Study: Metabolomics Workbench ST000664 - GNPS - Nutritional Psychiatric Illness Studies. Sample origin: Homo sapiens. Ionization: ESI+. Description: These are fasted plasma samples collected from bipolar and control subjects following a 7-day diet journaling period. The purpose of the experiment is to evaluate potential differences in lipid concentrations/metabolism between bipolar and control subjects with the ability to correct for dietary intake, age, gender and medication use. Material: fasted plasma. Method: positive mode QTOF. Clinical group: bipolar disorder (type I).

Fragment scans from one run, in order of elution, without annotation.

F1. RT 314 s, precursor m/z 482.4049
```
89.060 (11%)
133.087 (19%)
177.110 (14%)
283.174 (61%)
424.337 (2%)
441.323 (10%)
447.373 (11%)
465.353 (4%)
465.374 (5%)
465.393 (7%)
482.402 (100%)
```

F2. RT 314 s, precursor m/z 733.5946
```
184.074 (28%)
657.556 (3%)
675.543 (100%)
```

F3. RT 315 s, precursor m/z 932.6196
```
259.169 (100%)
637.412 (7%)
747.382 (4%)
785.451 (5%)
785.482 (3%)
803.466 (17%)
841.526 (9%)
859.530 (34%)
872.456 (5%)
897.584 (40%)
915.591 (85%)
932.623 (99%)
```

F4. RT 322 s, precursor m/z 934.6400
```
415.176 (6%)
471.238 (8%)
527.300 (15%)
563.227 (4%)
581.238 (8%)
583.362 (3%)
619.287 (5%)
637.300 (12%)
639.425 (3%)
675.352 (7%)
693.360 (18%)
731.413 (11%)
749.424 (27%)
787.477 (2%)
805.488 (9%)
843.542 (2%)
861.548 (3%)
899.601 (2%)
917.613 (1%)
934.638 (100%)
```

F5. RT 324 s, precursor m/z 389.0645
```
116.969 (29%)
134.979 (4%)
195.037 (100%)
371.056 (20%)
389.069 (7%)
```

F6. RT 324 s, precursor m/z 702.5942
```
125.000 (3%)
184.074 (100%)
185.077 (21%)
684.550 (4%)
```

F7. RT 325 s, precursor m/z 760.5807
```
184.073 (34%)
185.078 (4%)
701.549 (6%)
701.580 (4%)
702.562 (100%)
760.583 (72%)
```

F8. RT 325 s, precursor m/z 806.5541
```
184.073 (18%)
222.088 (2%)
341.115 (1%)
341.123 (1%)
341.299 (1%)
354.145 (1%)
366.214 (1%)
478.247 (1%)
537.332 (1%)
537.352 (1%)
541.468 (1%)
550.334 (1%)
606.409 (1%)
621.423 (1%)
650.437 (5%)
660.464 (1%)
661.465 (19%)
664.476 (1%)
665.466 (1%)
693.467 (1%)
706.463 (2%)
724.552 (6%)
748.532 (2%)
760.561 (3%)
806.551 (100%)
```

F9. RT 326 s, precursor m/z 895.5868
```
184.074 (19%)
701.555 (100%)
895.586 (18%)
```

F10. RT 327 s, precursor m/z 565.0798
```
195.037 (28%)
310.997 (4%)
329.009 (13%)
353.046 (4%)
371.055 (100%)
565.083 (8%)
```

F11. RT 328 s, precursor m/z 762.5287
```
86.099 (3%)
184.075 (77%)
185.081 (17%)
186.075 (9%)
195.033 (12%)
308.306 (10%)
309.301 (10%)
576.509 (16%)
704.471 (5%)
704.541 (100%)
723.553 (5%)
724.537 (27%)
724.560 (13%)
730.498 (10%)
731.512 (39%)
745.526 (14%)
```

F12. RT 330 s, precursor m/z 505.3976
```
59.063 (62%)
133.099 (2%)
195.033 (2%)
427.012 (5%)
427.361 (3%)
445.230 (3%)
445.362 (21%)
445.384 (7%)
447.385 (2%)
463.363 (3%)
463.388 (4%)
464.360 (3%)
470.378 (8%)
505.400 (100%)
```
